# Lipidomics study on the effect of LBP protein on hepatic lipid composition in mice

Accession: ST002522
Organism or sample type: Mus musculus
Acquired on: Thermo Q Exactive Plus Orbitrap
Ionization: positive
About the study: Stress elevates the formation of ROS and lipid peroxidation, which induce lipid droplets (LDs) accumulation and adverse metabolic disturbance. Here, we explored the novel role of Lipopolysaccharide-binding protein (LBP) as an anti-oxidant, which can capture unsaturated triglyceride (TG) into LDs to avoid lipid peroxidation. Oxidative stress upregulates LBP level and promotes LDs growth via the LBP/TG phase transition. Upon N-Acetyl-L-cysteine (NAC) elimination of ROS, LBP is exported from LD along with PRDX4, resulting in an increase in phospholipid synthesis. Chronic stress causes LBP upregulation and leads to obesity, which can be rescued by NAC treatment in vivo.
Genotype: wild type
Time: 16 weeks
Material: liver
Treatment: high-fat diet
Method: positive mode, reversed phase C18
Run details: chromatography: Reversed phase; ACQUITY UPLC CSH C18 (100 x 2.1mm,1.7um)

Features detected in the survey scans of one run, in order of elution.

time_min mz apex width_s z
13.23 856.7488 4.8e4 25 -
13.25 624.6326 1.7e5 22 1
13.25 345.2651 5.0e4 218 -
13.28 797.6307 4.5e5 11 1
13.28 792.6754 3.3e5 12 1
13.28 656.6001 1.9e5 6 -
13.28 813.6051 1.3e5 11 1
13.28 634.6173 1.2e5 6 -
13.28 581.6372 1.2e5 6 -
13.28 820.7065 5.7e4 8 -
13.28 834.6989 4.7e4 6 -
13.28 340.9323 4.6e4 18 -
13.30 567.5987 6.7e5 7 1
13.30 226.9527 5.2e5 309 -
13.30 552.5857 4.2e5 7 1
13.30 546.5047 2.5e5 6 1
13.30 662.6103 8.7e4 6 -
13.30 464.1469 5.0e4 58 -
13.32 440.8714 8.7e4 171 -
13.32 235.1340 4.9e4 61 -
13.35 608.6013 2.5e5 7 1
13.37 630.5836 3.7e5 7 1
13.37 227.1653 6.4e4 253 -
13.39 300.8967 6.2e4 165 -
13.41 820.6674 1.3e5 7 1
13.41 773.3594 1.0e5 7 -
13.41 798.6855 8.9e4 6 -
13.41 750.4107 7.2e4 6 -
13.44 483.3707 4.7e4 29 -
13.46 362.8674 5.6e4 136 -
13.48 418.8816 5.4e4 69 -
13.48 688.5229 5.1e4 6 -
13.48 486.3816 4.9e4 11 -
13.51 744.5968 7.2e5 5 1
13.51 579.5376 4.1e5 11 1
13.51 727.5703 2.9e5 5 1
13.51 772.6280 2.6e5 7 1
13.51 765.5263 1.9e5 5 1
13.51 785.6254 1.0e5 7 -
13.51 603.5363 6.6e4 8 -
